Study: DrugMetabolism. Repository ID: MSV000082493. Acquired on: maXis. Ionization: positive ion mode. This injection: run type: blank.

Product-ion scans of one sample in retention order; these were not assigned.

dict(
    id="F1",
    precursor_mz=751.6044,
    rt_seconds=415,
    mass=[81.0277, 87.0388, 108.0850, 117.0854, 137.1070, 157.1147, 215.1672, 233.1776, 235.1611, 292.2315, 369.2517, 419.2895, 563.3951, 751.6049],
    intensity=[6, 8, 8, 7, 10, 9, 7, 10, 6, 5, 7, 7, 6, 100]
)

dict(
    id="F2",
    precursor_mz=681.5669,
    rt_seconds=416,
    mass=[108.0803, 117.0882, 118.0906, 137.1044, 175.1328, 204.1560, 233.1767, 337.1030, 338.1127, 365.1373, 366.1415, 368.1557, 647.2764, 681.5623],
    intensity=[11, 19, 6, 6, 15, 4, 17, 55, 5, 100, 30, 5, 4, 83]
)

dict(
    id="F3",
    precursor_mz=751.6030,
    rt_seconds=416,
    mass=[99.0775, 108.0815, 115.0692, 137.1058, 157.1228, 206.1399, 233.1743, 244.1652, 427.2945, 447.2822, 505.3799, 563.3748, 621.4232, 751.6028],
    intensity=[12, 26, 7, 11, 13, 11, 20, 8, 11, 12, 7, 7, 9, 100]
)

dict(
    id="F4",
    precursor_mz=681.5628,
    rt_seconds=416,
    mass=[87.0362, 108.0832, 115.0727, 117.0867, 137.1045, 175.1320, 233.1712, 291.2148, 337.1040, 365.1358, 366.1357, 367.1460, 367.2651, 681.5646],
    intensity=[6, 12, 11, 16, 14, 32, 9, 9, 55, 100, 33, 8, 8, 70]
)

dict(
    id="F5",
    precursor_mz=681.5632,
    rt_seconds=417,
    mass=[87.0402, 108.0806, 117.0871, 137.1042, 175.1314, 195.1509, 233.1746, 337.1049, 338.1099, 365.1361, 366.1420, 569.3263, 625.3787, 681.5614],
    intensity=[6, 10, 24, 7, 11, 5, 16, 34, 12, 100, 17, 6, 6, 78]
)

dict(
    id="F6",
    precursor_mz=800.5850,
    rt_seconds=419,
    mass=[87.0411, 101.0916, 108.0845, 117.0890, 158.1306, 166.1233, 175.1321, 195.1489, 224.1731, 233.1740, 349.2619, 479.2171, 657.4687, 797.5807],
    intensity=[18, 19, 31, 74, 10, 17, 100, 19, 14, 33, 14, 11, 11, 20]
)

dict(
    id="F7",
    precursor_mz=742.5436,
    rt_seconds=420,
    mass=[87.0404, 99.0780, 108.0825, 115.0720, 117.0878, 137.1061, 166.1272, 173.1194, 175.1308, 233.1770, 291.2158, 407.3020, 433.3021, 541.4054],
    intensity=[10, 25, 29, 23, 100, 10, 16, 8, 42, 14, 26, 14, 13, 9]
)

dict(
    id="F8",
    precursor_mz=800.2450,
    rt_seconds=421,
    mass=[87.0400, 99.0788, 101.0935, 108.0836, 115.0734, 117.0870, 166.1270, 173.1150, 175.1251, 195.1486, 233.1747, 291.2258, 407.2922, 796.6451],
    intensity=[12, 14, 26, 14, 43, 100, 27, 13, 24, 25, 51, 12, 12, 29]
)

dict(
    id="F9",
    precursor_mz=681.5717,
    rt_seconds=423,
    mass=[99.0752, 108.0826, 115.0735, 117.0892, 195.1418, 233.1690, 309.2936, 337.1067, 338.1091, 365.1356, 366.1389, 625.3759, 679.4145, 681.5657],
    intensity=[7, 17, 5, 15, 6, 10, 7, 30, 11, 100, 19, 8, 6, 76]
)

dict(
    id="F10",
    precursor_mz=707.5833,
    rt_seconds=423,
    mass=[108.0799, 157.1185, 175.1375, 186.1230, 195.1477, 224.1685, 233.1747, 291.2184, 365.1370, 366.1445, 445.2356, 686.6636, 705.6224, 707.5825],
    intensity=[9, 9, 9, 10, 12, 8, 11, 8, 73, 27, 8, 8, 8, 100]
)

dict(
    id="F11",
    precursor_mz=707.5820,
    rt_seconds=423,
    mass=[79.0588, 108.0831, 117.0893, 175.1301, 233.1758, 283.2647, 284.2492, 310.2837, 312.2963, 365.1385, 366.1389, 430.0972, 705.5898, 707.5771],
    intensity=[6, 9, 17, 9, 6, 12, 6, 6, 6, 50, 16, 7, 7, 100]
)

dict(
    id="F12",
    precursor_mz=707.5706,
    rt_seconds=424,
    mass=[108.0833, 115.0725, 117.0882, 175.1307, 215.1463, 233.1694, 260.1852, 284.2696, 325.2239, 365.1349, 366.1400, 417.0811, 646.0067, 707.5773],
    intensity=[12, 13, 14, 11, 4, 9, 5, 6, 5, 55, 9, 5, 5, 100]
)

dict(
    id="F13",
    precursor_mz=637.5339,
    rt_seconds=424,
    mass=[80.9436, 131.0689, 191.0719, 266.0236, 312.9132, 314.1818, 325.2010, 347.3186, 348.2139, 355.1072, 447.2518, 577.2832, 618.5800, 637.5428],
    intensity=[7, 7, 7, 7, 10, 7, 10, 7, 10, 8, 7, 7, 12, 100]
)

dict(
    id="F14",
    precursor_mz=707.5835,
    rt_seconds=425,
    mass=[99.0784, 108.0815, 115.0713, 117.0853, 166.1255, 175.1319, 215.1570, 244.1744, 365.1353, 365.8658, 366.1390, 367.2740, 390.2863, 707.5814],
    intensity=[9, 4, 7, 5, 8, 9, 7, 7, 56, 5, 18, 5, 5, 100]
)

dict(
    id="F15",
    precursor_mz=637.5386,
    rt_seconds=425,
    mass=[115.0756, 117.9530, 123.0403, 179.0753, 261.0819, 283.1726, 329.2340, 372.0596, 385.1779, 386.2395, 600.4512, 635.4404, 635.5375, 637.5357],
    intensity=[5, 7, 6, 7, 6, 5, 5, 7, 5, 6, 7, 6, 7, 100]
)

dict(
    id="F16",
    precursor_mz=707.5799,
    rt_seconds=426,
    mass=[108.0849, 117.0887, 137.1051, 178.1624, 186.1303, 215.1419, 291.2274, 292.3039, 365.1364, 366.1358, 367.2685, 583.8937, 677.4557, 707.5778],
    intensity=[15, 22, 6, 6, 7, 6, 6, 6, 87, 8, 8, 6, 6, 100]
)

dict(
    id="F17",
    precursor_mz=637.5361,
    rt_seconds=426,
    mass=[108.0779, 216.1340, 251.1266, 283.1614, 296.1477, 300.1468, 318.1040, 321.1308, 343.0521, 365.1363, 407.2742, 408.2995, 596.0689, 637.5337],
    intensity=[8, 5, 6, 5, 5, 6, 7, 8, 5, 7, 5, 5, 5, 100]
)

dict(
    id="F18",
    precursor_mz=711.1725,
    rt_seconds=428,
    mass=[81.0325, 99.0780, 108.0835, 166.1236, 233.1756, 244.1697, 365.1362, 366.1449, 369.2644, 707.5081, 707.5762, 708.5865, 709.5852, 709.6292],
    intensity=[14, 18, 19, 23, 19, 13, 18, 30, 11, 12, 100, 65, 35, 14]
)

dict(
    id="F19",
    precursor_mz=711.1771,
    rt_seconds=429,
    mass=[115.0740, 137.1004, 166.1241, 175.1313, 197.1212, 253.8458, 291.2283, 365.1389, 366.1474, 456.3115, 705.1909, 707.5784, 708.5807, 709.5660],
    intensity=[14, 19, 15, 43, 12, 17, 27, 66, 16, 17, 13, 100, 76, 39]
)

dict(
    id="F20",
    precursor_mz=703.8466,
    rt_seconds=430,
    mass=[117.0866, 160.1396, 166.1276, 175.1355, 188.1188, 215.1661, 233.1719, 234.1833, 309.2806, 349.2596, 365.1385, 663.3546, 682.0170, 701.1682],
    intensity=[67, 12, 12, 52, 17, 11, 12, 12, 27, 13, 100, 12, 20, 12]
)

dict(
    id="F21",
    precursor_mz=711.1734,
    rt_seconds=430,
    mass=[99.0791, 108.0813, 117.0894, 137.1062, 157.1049, 175.1362, 233.1756, 253.8515, 291.2181, 365.1347, 366.1369, 707.5742, 708.5824, 709.6030],
    intensity=[31, 26, 39, 30, 20, 40, 23, 20, 28, 100, 24, 100, 85, 29]
)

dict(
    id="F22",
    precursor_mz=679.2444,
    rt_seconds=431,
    mass=[138.1113, 283.2654, 284.2630, 337.1065, 365.1383, 366.1377, 367.1414, 493.9718, 534.4650, 612.5392, 617.1286],
    intensity=[4, 12, 5, 56, 100, 24, 5, 4, 4, 3, 3]
)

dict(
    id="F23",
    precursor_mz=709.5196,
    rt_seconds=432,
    mass=[81.0278, 117.0896, 137.1047, 166.1278, 175.1287, 195.1526, 215.1661, 224.1682, 235.1680, 273.1839, 365.1364, 366.1397, 389.2566, 707.5841],
    intensity=[18, 11, 21, 14, 27, 18, 18, 13, 12, 27, 100, 22, 13, 65]
)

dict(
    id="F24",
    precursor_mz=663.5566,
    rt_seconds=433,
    mass=[117.9547, 161.1413, 280.2603, 280.2836, 365.1302, 439.2053, 495.2677, 496.2672, 551.3292, 552.3437, 607.4058, 608.4102, 647.6074, 663.5544],
    intensity=[8, 11, 16, 9, 9, 9, 18, 13, 39, 15, 30, 16, 8, 100]
)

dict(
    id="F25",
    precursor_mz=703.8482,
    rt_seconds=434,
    mass=[87.0384, 108.0832, 117.0880, 137.1073, 166.1276, 175.1297, 233.1740, 262.1938, 278.2628, 291.2129, 309.2801, 349.2587, 365.1415, 504.8988],
    intensity=[38, 31, 100, 17, 19, 38, 37, 13, 12, 12, 16, 10, 66, 10]
)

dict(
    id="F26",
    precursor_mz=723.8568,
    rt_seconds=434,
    mass=[99.0762, 233.1754, 253.1889, 271.8421, 329.6820, 439.2018, 495.2729, 551.3193, 552.3399, 553.3478, 560.3539, 607.3889, 663.4500, 664.4561],
    intensity=[18, 19, 12, 13, 14, 27, 18, 36, 30, 18, 12, 65, 100, 47]
)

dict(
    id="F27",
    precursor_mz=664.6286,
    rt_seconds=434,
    mass=[155.0764, 262.2510, 280.2657, 281.2675, 319.0866, 439.2021, 495.2534, 551.3245, 552.3331, 607.3787, 608.3901, 609.4054, 643.5871, 664.6330],
    intensity=[25, 77, 66, 23, 23, 36, 35, 84, 70, 100, 37, 23, 30, 60]
)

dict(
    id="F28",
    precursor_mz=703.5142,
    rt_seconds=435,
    mass=[108.0826, 115.0734, 117.0879, 137.1090, 157.1209, 159.1349, 166.1265, 173.1195, 175.1292, 233.1797, 233.2067, 309.2824, 365.1363, 366.1406],
    intensity=[37, 14, 100, 17, 19, 15, 16, 19, 64, 39, 15, 33, 79, 18]
)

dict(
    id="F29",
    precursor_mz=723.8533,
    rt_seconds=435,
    mass=[117.0854, 204.1522, 232.1183, 267.1774, 325.2212, 438.2895, 495.2733, 496.2764, 551.3291, 607.3928, 633.2001, 663.4494, 664.4590, 665.4644],
    intensity=[17, 14, 15, 16, 18, 28, 27, 20, 36, 64, 17, 100, 43, 25]
)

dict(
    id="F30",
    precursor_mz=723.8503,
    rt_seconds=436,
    mass=[117.0892, 137.1027, 166.1193, 195.1456, 233.1781, 273.1840, 439.2036, 495.2754, 551.3302, 552.3326, 607.3925, 608.3934, 663.4491, 664.4528],
    intensity=[35, 35, 19, 19, 25, 21, 34, 44, 26, 26, 79, 25, 100, 61]
)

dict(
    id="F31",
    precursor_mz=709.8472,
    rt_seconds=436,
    mass=[99.0773, 108.0814, 115.0726, 117.0876, 137.1035, 166.1276, 175.1207, 195.1444, 215.1434, 233.1732, 365.1347, 366.1460, 706.8251, 707.5737],
    intensity=[19, 45, 17, 29, 31, 15, 16, 16, 14, 15, 100, 19, 14, 25]
)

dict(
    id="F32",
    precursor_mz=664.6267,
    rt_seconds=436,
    mass=[263.2381, 280.2657, 311.2915, 364.1767, 383.1427, 439.2112, 495.2706, 495.3137, 496.3120, 551.3274, 552.3401, 607.3892, 646.6030, 664.6214],
    intensity=[28, 31, 29, 21, 28, 23, 47, 21, 23, 38, 20, 45, 52, 100]
)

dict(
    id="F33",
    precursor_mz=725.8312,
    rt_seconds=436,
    mass=[117.0901, 157.1234, 268.1913, 286.8604, 306.2134, 439.2083, 551.3427, 552.3323, 607.3943, 663.4555, 664.4481, 665.4608, 723.8640, 725.8297],
    intensity=[19, 14, 12, 12, 11, 18, 43, 19, 33, 61, 23, 21, 13, 100]
)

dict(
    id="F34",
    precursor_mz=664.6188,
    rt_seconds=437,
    mass=[263.2348, 266.2534, 270.1472, 280.2633, 281.2669, 327.0804, 426.3962, 439.1998, 495.2751, 551.3262, 607.3832, 608.3940, 646.6047, 661.4235],
    intensity=[24, 24, 23, 80, 58, 31, 47, 43, 100, 89, 47, 64, 25, 30]
)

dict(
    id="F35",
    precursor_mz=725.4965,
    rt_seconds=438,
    mass=[101.0917, 137.1050, 175.1326, 233.1759, 305.8685, 325.2204, 409.2728, 551.3258, 607.3934, 608.3998, 663.4536, 664.4518, 685.4342, 725.4982],
    intensity=[13, 12, 13, 30, 11, 13, 18, 30, 36, 22, 70, 33, 13, 100]
)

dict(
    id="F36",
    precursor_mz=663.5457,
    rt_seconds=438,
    mass=[166.0989, 280.0653, 280.2615, 351.1542, 426.3321, 483.3193, 495.2332, 495.2814, 497.2718, 551.3265, 593.0818, 607.3969, 608.4033, 660.1593],
    intensity=[22, 28, 22, 35, 22, 22, 23, 32, 22, 65, 21, 100, 41, 27]
)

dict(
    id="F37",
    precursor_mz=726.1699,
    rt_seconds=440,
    mass=[101.0923, 108.0864, 117.0880, 177.1173, 193.7717, 367.2853, 371.2435, 389.2478, 495.2585, 552.3264, 607.3837, 663.4528, 664.4294, 726.1653],
    intensity=[15, 13, 11, 10, 10, 11, 10, 17, 28, 18, 16, 19, 13, 100]
)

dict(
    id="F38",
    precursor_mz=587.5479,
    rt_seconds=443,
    mass=[123.0426, 173.0801, 271.0276, 287.9478, 309.9561, 333.2144, 338.1105, 345.1422, 398.7766, 401.3112, 558.0148, 585.4496, 586.0421, 587.5548],
    intensity=[4, 4, 4, 4, 3, 5, 3, 5, 4, 4, 10, 5, 17, 100]
)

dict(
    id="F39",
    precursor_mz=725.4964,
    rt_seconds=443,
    mass=[175.1339, 193.1055, 267.1845, 331.2132, 383.1291, 409.2672, 495.2781, 607.3900, 608.4154, 663.4484, 664.4505, 685.4113, 722.6314, 725.4951],
    intensity=[10, 8, 9, 8, 8, 8, 12, 11, 8, 17, 10, 10, 9, 100]
)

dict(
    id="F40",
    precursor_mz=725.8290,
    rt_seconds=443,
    mass=[117.0873, 186.1209, 221.0036, 233.1619, 337.1006, 380.2561, 551.3233, 587.5506, 663.4531, 664.4382, 664.4859, 685.4310, 723.5912, 725.8273],
    intensity=[18, 11, 7, 7, 7, 8, 10, 7, 7, 7, 13, 15, 8, 100]
)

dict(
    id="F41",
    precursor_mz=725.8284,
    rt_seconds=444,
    mass=[87.0357, 108.0796, 117.0880, 138.9575, 195.1478, 224.1679, 365.1376, 380.2542, 495.2632, 551.3193, 587.7473, 663.4570, 686.4398, 725.8304],
    intensity=[6, 5, 10, 5, 5, 5, 6, 6, 5, 5, 6, 12, 6, 100]
)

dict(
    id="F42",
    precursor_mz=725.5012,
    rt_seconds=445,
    mass=[87.0416, 99.0766, 101.0867, 175.1307, 233.1708, 357.2025, 466.3096, 495.2647, 499.6797, 525.8441, 551.3317, 664.4644, 721.5389, 725.4913],
    intensity=[10, 7, 10, 21, 8, 7, 7, 8, 6, 6, 10, 11, 6, 100]
)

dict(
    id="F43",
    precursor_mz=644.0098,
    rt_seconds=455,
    mass=[186.9235, 248.9016, 293.7563, 432.1380, 451.2086, 470.7020, 491.1280, 507.3474, 520.2264, 534.4282, 537.1216, 551.1631, 558.6810, 644.0136],
    intensity=[7, 5, 5, 4, 5, 5, 5, 5, 5, 6, 5, 4, 5, 100]
)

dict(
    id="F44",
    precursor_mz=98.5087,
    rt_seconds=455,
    mass=[87.0000, 88.9460, 90.9383, 96.0050, 97.0057],
    intensity=[100, 5, 10, 70, 17]
)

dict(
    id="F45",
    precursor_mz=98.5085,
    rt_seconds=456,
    mass=[86.9998, 87.9997, 90.9437, 96.0060, 97.0064],
    intensity=[100, 7, 20, 60, 9]
)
